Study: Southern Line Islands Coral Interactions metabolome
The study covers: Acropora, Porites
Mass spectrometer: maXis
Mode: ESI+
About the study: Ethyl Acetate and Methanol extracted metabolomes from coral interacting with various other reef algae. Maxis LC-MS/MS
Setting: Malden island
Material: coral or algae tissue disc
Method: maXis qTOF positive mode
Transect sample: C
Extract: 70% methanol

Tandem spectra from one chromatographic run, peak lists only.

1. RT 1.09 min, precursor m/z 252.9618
235.956 (6250) / 234.949 (10000) / 200.923 (4609) / 198.931 (9297) / 195.084 (3438) / 181.958 (4219) / 168.922 (4062) / 159.999 (3672) / 156.979 (4453) / 105.069 (3906)

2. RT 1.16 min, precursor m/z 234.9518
234.954 (10000) / 216.936 (3235) / 195.012 (3381) / 174.982 (5811) / 172.942 (3162) / 168.924 (3235) / 140.987 (3162) / 138.961 (3457) / 118.963 (3088) / 115.964 (4558)

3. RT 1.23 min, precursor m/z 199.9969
176.971 (7524) / 174.974 (10000) / 166.962 (5049) / 156.980 (4761) / 156.962 (7715) / 139.951 (4570) / 138.952 (7617) / 122.947 (7617) / 117.927 (4761) / 116.929 (8760)

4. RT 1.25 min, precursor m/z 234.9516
198.930 (10000) / 186.937 (4353) / 179.140 (4075) / 167.969 (5000) / 164.975 (5649) / 164.913 (3889) / 156.983 (4167) / 156.938 (4536) / 153.933 (5000) / 133.066 (3889)

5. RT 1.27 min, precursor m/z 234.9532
232.854 (4866) / 203.940 (3242) / 198.931 (10000) / 184.956 (3423) / 182.986 (3694) / 174.987 (4233) / 140.916 (4685) / 134.937 (4233) / 124.015 (4504) / 105.069 (4685)

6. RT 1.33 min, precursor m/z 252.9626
236.930 (3005) / 234.955 (10000) / 216.938 (5098) / 208.929 (3333) / 198.929 (5161) / 191.939 (3203) / 165.899 (2942) / 155.917 (2876) / 125.932 (2942) / 120.957 (3071)

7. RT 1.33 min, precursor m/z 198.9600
177.983 (3530) / 176.978 (5366) / 174.971 (6030) / 158.968 (4043) / 157.962 (5957) / 143.002 (3677) / 138.962 (3604) / 134.944 (5073) / 116.976 (3750) / 106.993 (10000)

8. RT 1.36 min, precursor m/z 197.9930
194.904 (3984) / 192.988 (4958) / 176.978 (3740) / 174.969 (10000) / 156.960 (9595) / 150.955 (3984) / 138.953 (4878) / 138.950 (9756) / 134.937 (4878) / 120.951 (5283)

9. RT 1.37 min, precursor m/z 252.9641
235.956 (2356) / 234.985 (2512) / 234.947 (4556) / 216.939 (5234) / 208.923 (2671) / 198.931 (10000) / 192.958 (2303) / 168.028 (2671) / 138.964 (2461) / 112.871 (2566)

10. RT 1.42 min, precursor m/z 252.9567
235.950 (2441) / 234.946 (8955) / 217.937 (2559) / 216.937 (4070) / 200.922 (4478) / 198.930 (10000) / 184.968 (2384) / 158.923 (2617) / 113.939 (2441) / 97.991 (2673)

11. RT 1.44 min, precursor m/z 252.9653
234.949 (4355) / 216.939 (10000) / 199.917 (2634) / 198.930 (6665) / 185.929 (2795) / 176.946 (3979) / 174.984 (2419) / 170.969 (3171) / 165.909 (2419) / 157.102 (2527)

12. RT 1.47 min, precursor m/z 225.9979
184.972 (6250) / 166.956 (4688) / 160.955 (4792) / 156.979 (8335) / 138.965 (10000) / 126.966 (4688) / 123.970 (6665) / 118.971 (5210) / 98.966 (8125) / 88.914 (5415)

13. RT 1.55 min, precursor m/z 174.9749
174.973 (10000) / 158.966 (3110) / 156.962 (6050) / 140.958 (4033) / 138.949 (6387) / 134.943 (4873) / 120.954 (3865) / 104.051 (3362) / 93.885 (3445) / 92.904 (4202)

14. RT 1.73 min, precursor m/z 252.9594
252.963 (1984) / 234.951 (3882) / 217.940 (2152) / 216.938 (2742) / 201.918 (2109) / 200.918 (2068) / 198.931 (10000) / 178.924 (2068) / 149.978 (1941) / 136.058 (1857)

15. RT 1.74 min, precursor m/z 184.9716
145.981 (4700) / 130.949 (4272) / 126.971 (8716) / 118.962 (3931) / 116.973 (9912) / 115.970 (9399) / 113.965 (4187) / 106.966 (5215) / 98.964 (10000) / 97.961 (3931)

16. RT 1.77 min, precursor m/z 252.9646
235.147 (2312) / 234.949 (10000) / 217.937 (2527) / 216.940 (6289) / 198.929 (4839) / 180.921 (2581) / 176.150 (2312) / 166.063 (2258) / 133.963 (2419) / 122.065 (2581)

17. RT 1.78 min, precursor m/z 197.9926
174.976 (4202) / 172.968 (4453) / 166.957 (3696) / 157.955 (3696) / 156.963 (10000) / 140.961 (4622) / 138.955 (4790) / 134.941 (6387) / 110.041 (3950) / 94.938 (4790)

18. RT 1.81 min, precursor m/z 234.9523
234.951 (7896) / 216.935 (10000) / 196.912 (4631) / 186.956 (5156) / 180.919 (4841) / 174.975 (5264) / 172.982 (5474) / 158.986 (4631) / 156.970 (8105) / 154.927 (4736)

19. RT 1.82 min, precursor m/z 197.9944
180.942 (2644) / 174.967 (5117) / 158.968 (3218) / 156.962 (10000) / 153.950 (2759) / 153.901 (2874) / 122.948 (4194) / 120.952 (2585) / 116.931 (6323) / 106.993 (3333)

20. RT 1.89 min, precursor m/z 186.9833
138.965 (3259) / 130.999 (3259) / 128.963 (3630) / 120.952 (3704) / 116.932 (3630) / 104.959 (3186) / 103.958 (4075) / 100.961 (2888) / 98.963 (10000) / 96.947 (4297)

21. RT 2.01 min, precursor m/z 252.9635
252.963 (5498) / 239.941 (4583) / 234.949 (10000) / 217.940 (3501) / 217.890 (3501) / 216.931 (5669) / 198.926 (8169) / 164.927 (4084) / 115.958 (3833) / 109.112 (4167)

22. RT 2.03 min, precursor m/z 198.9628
178.985 (1956) / 176.981 (2710) / 174.972 (3201) / 156.962 (10000) / 152.952 (1777) / 138.950 (2267) / 125.001 (2045) / 119.963 (1956) / 101.951 (1956) / 87.939 (1823)

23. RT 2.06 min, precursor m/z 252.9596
240.920 (2959) / 235.944 (2900) / 234.951 (4734) / 216.895 (2544) / 199.915 (4380) / 198.928 (10000) / 183.910 (2959) / 168.922 (2485) / 136.974 (2485) / 118.087 (3137)

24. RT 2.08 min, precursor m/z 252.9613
234.943 (10000) / 216.932 (2487) / 200.931 (4973) / 199.921 (2595) / 198.929 (6919) / 165.906 (2649) / 165.031 (2542) / 163.920 (2649) / 153.933 (2378) / 115.051 (2378)

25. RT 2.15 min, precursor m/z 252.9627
236.905 (6123) / 235.948 (3965) / 234.949 (9912) / 216.942 (6123) / 208.927 (4568) / 200.928 (7241) / 199.915 (4915) / 198.927 (10000) / 194.912 (3879) / 175.923 (4138)

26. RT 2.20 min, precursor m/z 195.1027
176.978 (3953) / 176.928 (3022) / 174.978 (4263) / 158.974 (3567) / 156.964 (10000) / 156.818 (3179) / 138.951 (3411) / 120.955 (2637) / 118.921 (2325) / 116.933 (7285)

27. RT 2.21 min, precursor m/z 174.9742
174.973 (7578) / 158.971 (2546) / 156.964 (3726) / 140.958 (4224) / 138.955 (10000) / 122.949 (2610) / 120.946 (2981) / 118.932 (2981) / 106.962 (3850) / 63.956 (3479)

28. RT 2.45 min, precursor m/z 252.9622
236.936 (6074) / 235.943 (3259) / 234.952 (10000) / 218.919 (3926) / 216.941 (4741) / 208.931 (3555) / 200.921 (3408) / 198.930 (6147) / 156.953 (3853) / 107.086 (3555)

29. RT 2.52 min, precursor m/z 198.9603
179.983 (4614) / 174.979 (7690) / 174.948 (4944) / 172.974 (5386) / 158.973 (6045) / 156.960 (10000) / 139.009 (5713) / 138.955 (8242) / 119.026 (5493) / 92.889 (5386)

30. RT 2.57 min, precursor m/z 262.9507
259.889 (4148) / 243.954 (5000) / 234.951 (7339) / 223.880 (3831) / 216.941 (10000) / 198.934 (5640) / 196.946 (5000) / 152.954 (5000) / 140.935 (5107) / 97.028 (5000)
